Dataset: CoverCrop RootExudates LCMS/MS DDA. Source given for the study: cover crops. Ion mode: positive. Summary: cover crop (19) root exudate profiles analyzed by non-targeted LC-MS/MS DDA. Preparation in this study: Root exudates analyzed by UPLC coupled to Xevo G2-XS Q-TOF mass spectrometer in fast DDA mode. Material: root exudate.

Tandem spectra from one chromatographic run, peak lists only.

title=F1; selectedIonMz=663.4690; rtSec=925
663.473[100]
551.353[10]
495.271[9]
289.189[8]
651.061[6]
429.396[6]
609.398[5]
623.466[5]
495.251[4]
551.325[4]
602.942[4]
607.391[4]
241.249[4]
END

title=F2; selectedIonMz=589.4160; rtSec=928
589.413[100]
284.959[17]
108.087[16]
206.959[12]
365.152[12]
508.956[12]
464.103[12]
275.053[11]
195.121[11]
289.137[11]
408.930[11]
544.416[11]
END

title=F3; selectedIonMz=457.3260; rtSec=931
441.262[100]
231.061[42]
451.713[42]
412.277[38]
439.236[38]
END

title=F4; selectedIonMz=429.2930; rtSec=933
161.018[100]
225.091[62]
107.960[56]
145.066[56]
390.118[49]
END

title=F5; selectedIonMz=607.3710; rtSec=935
495.269[100]
551.326[53]
552.327[35]
496.277[34]
552.347[23]
551.347[18]
440.215[10]
383.145[7]
363.120[7]
189.048[6]
607.363[6]
409.148[5]
436.858[5]
323.014[5]
395.252[5]
END

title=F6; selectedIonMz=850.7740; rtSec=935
850.778[100]
530.378[10]
511.450[4]
399.817[4]
447.301[4]
663.578[4]
405.239[3]
577.412[3]
768.995[3]
534.011[3]
600.942[3]
667.279[3]
END

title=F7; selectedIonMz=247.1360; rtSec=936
124.086[100]
124.093[30]
148.088[17]
66.036[8]
149.086[7]
201.047[7]
83.058[5]
60.046[5]
163.040[5]
125.092[4]
107.065[4]
83.064[3]
163.100[3]
141.015[3]
149.098[3]
190.998[3]
171.034[3]
148.098[2]
69.043[2]
165.114[2]
141.008[2]
END

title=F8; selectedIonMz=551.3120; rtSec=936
495.267[100]
439.200[18]
440.197[11]
496.293[11]
429.030[10]
496.273[8]
358.215[6]
469.959[6]
384.193[6]
226.118[5]
327.123[4]
431.170[4]
440.212[4]
199.132[4]
END

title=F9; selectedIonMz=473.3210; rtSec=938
447.264[100]
273.101[69]
238.070[49]
321.086[47]
231.130[39]
END

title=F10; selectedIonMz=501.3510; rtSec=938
295.179[100]
135.091[33]
446.489[31]
277.172[22]
295.167[20]
135.082[20]
205.072[20]
499.198[19]
169.060[18]
277.151[18]
316.023[18]
283.080[17]
END

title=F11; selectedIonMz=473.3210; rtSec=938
330.175[100]
73.044[95]
231.094[90]
END

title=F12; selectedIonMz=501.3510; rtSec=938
445.262[100]
328.220[92]
277.219[81]
242.010[77]
295.166[77]
374.199[77]
430.333[77]
443.994[73]
455.121[73]
203.062[69]
281.046[69]
307.898[69]
386.182[69]
417.113[69]
END

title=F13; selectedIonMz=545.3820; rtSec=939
180.041[100]
189.047[70]
511.388[55]
293.243[42]
307.089[33]
498.383[33]
518.310[33]
426.239[29]
377.389[26]
END

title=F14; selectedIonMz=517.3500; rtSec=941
419.398[100]
317.183[81]
335.179[52]
357.076[46]
242.088[40]
434.968[40]
238.124[38]
178.099[35]
234.960[35]
END

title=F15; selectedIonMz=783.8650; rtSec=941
783.871[100]
679.456[6]
701.000[6]
742.491[5]
747.320[5]
END

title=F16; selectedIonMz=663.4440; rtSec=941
551.330[100]
607.382[39]
663.449[38]
495.271[32]
552.330[26]
608.415[24]
313.313[11]
608.393[10]
496.250[5]
439.221[5]
359.173[5]
496.282[4]
582.957[4]
END

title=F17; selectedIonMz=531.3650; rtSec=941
446.981[100]
277.106[80]
151.076[67]
485.225[67]
485.306[67]
413.177[60]
END

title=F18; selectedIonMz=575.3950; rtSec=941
461.414[100]
252.907[48]
451.197[22]
330.963[15]
347.184[15]
232.949[14]
END

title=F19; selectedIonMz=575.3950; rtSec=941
575.402[100]
494.149[13]
563.392[7]
477.286[6]
460.286[6]
438.961[5]
END

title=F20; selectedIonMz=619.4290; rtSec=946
619.437[100]
133.093[5]
245.126[5]
393.241[5]
90.976[3]
239.146[3]
313.214[3]
430.266[3]
END

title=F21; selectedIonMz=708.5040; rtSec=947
663.455[100]
664.463[50]
552.345[30]
607.405[20]
607.378[18]
608.387[14]
551.340[11]
323.147[10]
708.502[7]
134.097[6]
652.065[5]
505.157[4]
107.965[4]
421.242[4]
333.012[4]
441.286[4]
495.254[4]
496.275[4]
663.278[4]
END

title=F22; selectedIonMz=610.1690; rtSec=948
355.073[100]
221.093[23]
356.071[21]
267.001[18]
282.059[16]
281.049[13]
400.987[11]
221.080[10]
402.998[10]
299.324[9]
569.266[9]
569.394[9]
326.985[8]
327.975[8]
356.085[8]
565.569[7]
415.053[6]
222.080[5]
547.204[5]
570.158[4]
326.969[4]
357.053[4]
371.105[4]
568.964[4]
282.276[4]
147.070[4]
489.052[4]
322.970[3]
END

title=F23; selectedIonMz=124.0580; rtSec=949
83.062[100]
107.059[73]
107.068[67]
77.038[30]
84.042[22]
108.063[20]
END

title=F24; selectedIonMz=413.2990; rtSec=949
216.139[100]
273.103[56]
217.084[54]
201.080[51]
257.118[49]
361.779[49]
319.151[46]
130.033[44]
203.027[44]
END

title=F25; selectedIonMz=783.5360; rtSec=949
783.536[100]
478.182[11]
634.928[10]
356.382[9]
408.874[9]
508.831[9]
528.400[8]
700.937[8]
710.817[8]
745.708[8]
574.074[7]
END

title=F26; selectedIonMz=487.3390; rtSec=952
175.039[100]
126.979[83]
195.136[80]
425.336[77]
277.108[71]
413.229[69]
251.054[66]
253.114[66]
401.190[60]
273.181[57]
401.261[54]
END

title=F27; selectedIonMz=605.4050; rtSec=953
295.194[100]
327.258[78]
203.035[73]
419.223[59]
391.071[55]
351.178[47]
495.249[47]
249.063[45]
522.135[43]
435.264[41]
257.058[39]
281.138[37]
437.220[37]
END

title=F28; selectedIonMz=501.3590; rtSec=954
295.164[100]
295.182[75]
334.247[72]
290.038[56]
221.092[46]
195.061[42]
165.031[39]
222.996[39]
135.079[37]
460.962[35]
305.157[32]
308.200[32]
END

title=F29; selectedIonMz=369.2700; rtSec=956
277.185[100]
173.081[63]
333.211[50]
242.078[49]
107.967[44]
226.990[40]
291.163[37]
211.099[35]
199.028[29]
244.100[29]
137.053[26]
191.073[26]
205.120[26]
328.237[26]
END

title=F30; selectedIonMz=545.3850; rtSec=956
487.133[100]
205.049[95]
126.979[55]
256.975[52]
107.962[48]
483.293[48]
313.051[43]
377.065[41]
488.867[41]
END

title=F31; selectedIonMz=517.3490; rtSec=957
203.945[100]
274.039[87]
371.237[53]
351.306[35]
472.259[27]
387.229[26]
175.153[25]
476.108[25]
219.097[23]
395.347[23]
END

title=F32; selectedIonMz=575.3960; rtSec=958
536.192[100]
135.109[67]
221.083[44]
353.220[42]
228.915[39]
281.169[37]
195.117[33]
273.045[33]
530.290[32]
END

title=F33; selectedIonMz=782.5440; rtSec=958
321.193[100]
582.378[92]
583.390[83]
456.875[67]
769.507[67]
635.362[65]
457.667[60]
496.332[55]
104.109[50]
247.823[50]
407.186[50]
520.047[48]
429.766[45]
END

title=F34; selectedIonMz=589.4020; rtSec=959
250.904[100]
275.128[100]
417.177[72]
431.390[72]
END

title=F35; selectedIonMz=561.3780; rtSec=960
389.808[100]
195.126[69]
190.912[67]
473.017[62]
484.287[56]
233.116[51]
355.105[49]
360.434[49]
279.124[46]
317.095[46]
END

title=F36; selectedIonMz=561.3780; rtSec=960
263.131[100]
439.799[62]
131.006[57]
372.157[50]
229.151[45]
END

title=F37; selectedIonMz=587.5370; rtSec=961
221.146[100]
216.206[46]
461.935[44]
339.127[34]
186.961[28]
561.278[26]
384.350[25]
326.981[25]
226.124[22]
231.098[21]
235.060[20]
504.357[20]
122.941[19]
411.292[15]
END

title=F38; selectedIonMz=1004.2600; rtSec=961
1004.266[100]
776.362[13]
373.095[8]
763.004[7]
END

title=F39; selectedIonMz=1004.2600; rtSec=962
1004.248[100]
606.683[5]
657.344[4]
793.977[4]
889.552[4]
669.079[3]
513.125[3]
981.630[3]
982.965[3]
878.042[3]
597.054[3]
447.124[2]
END

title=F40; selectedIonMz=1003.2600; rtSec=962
1003.248[100]
429.082[3]
381.125[2]
819.579[2]
374.107[2]
963.853[2]
445.262[2]
574.371[2]
921.792[2]
837.556[2]
133.986[2]
225.071[2]
295.097[2]
357.067[1]
373.100[1]
373.116[1]
373.184[1]
704.262[1]
716.312[1]
739.255[1]
782.145[1]
END

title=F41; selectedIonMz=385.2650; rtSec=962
231.099[100]
126.969[51]
80.947[45]
109.100[41]
256.271[41]
257.110[41]
END

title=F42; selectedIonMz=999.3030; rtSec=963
371.103[100]
372.100[24]
281.067[24]
355.079[18]
373.101[18]
429.102[16]
223.076[16]
372.121[16]
964.263[14]
505.127[13]
803.904[13]
503.116[12]
445.116[12]
445.129[11]
341.016[10]
221.080[9]
503.085[9]
542.707[9]
748.827[9]
316.046[8]
417.283[7]
874.825[7]
555.831[7]
373.131[6]
447.117[6]
626.167[6]
358.095[5]
373.088[5]
END

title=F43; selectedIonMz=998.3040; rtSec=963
371.102[100]
445.121[82]
503.113[53]
355.072[41]
429.088[39]
372.100[27]
998.312[25]
504.109[23]
825.750[18]
429.104[14]
446.126[10]
223.072[10]
281.053[10]
205.093[7]
266.999[7]
371.177[6]
372.079[6]
452.987[6]
725.161[6]
298.081[6]
315.969[6]
430.090[6]
660.812[6]
667.186[6]
520.157[5]
596.814[5]
445.071[5]
784.730[5]
END

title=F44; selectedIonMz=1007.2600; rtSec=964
578.883[100]
877.889[92]
366.130[67]
561.397[67]
752.405[67]
688.514[61]
907.961[58]
169.837[56]
654.088[56]
672.463[56]
718.810[50]
941.629[50]
END

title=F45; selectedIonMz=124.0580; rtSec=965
83.063[100]
107.060[16]
108.062[16]
80.047[15]
107.065[13]
66.042[12]
97.085[10]
66.030[10]
66.033[8]
121.019[8]
84.043[8]
109.060[8]
END

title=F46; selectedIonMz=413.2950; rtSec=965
395.191[100]
273.180[84]
258.081[65]
305.309[61]
175.032[57]
270.051[53]
324.158[47]
243.022[43]
369.212[43]
107.969[41]
355.277[39]
256.259[37]
END

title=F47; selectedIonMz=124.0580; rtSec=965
83.061[100]
107.065[29]
107.058[25]
108.061[16]
107.072[15]
106.909[13]
122.092[13]
67.034[12]
END

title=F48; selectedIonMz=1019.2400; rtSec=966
976.902[100]
662.876[52]
997.983[39]
1001.415[37]
305.365[36]
303.193[30]
487.035[30]
543.509[30]
804.339[30]
841.641[30]
905.852[28]
441.388[27]
END

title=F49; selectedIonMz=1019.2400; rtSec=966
668.919[100]
938.973[100]
489.351[90]
986.720[76]
284.993[69]
441.297[69]
951.780[69]
685.710[62]
910.886[62]
END

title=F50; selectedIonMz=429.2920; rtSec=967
389.149[100]
311.108[83]
385.412[77]
205.136[74]
422.250[69]
175.039[66]
233.094[66]
302.114[57]
389.260[57]
421.491[57]
95.986[51]
276.995[51]
386.246[51]
END

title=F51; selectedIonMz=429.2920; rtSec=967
254.213[100]
104.995[74]
107.968[66]
189.052[66]
175.033[53]
253.138[53]
327.713[50]
153.089[47]
259.121[47]
END
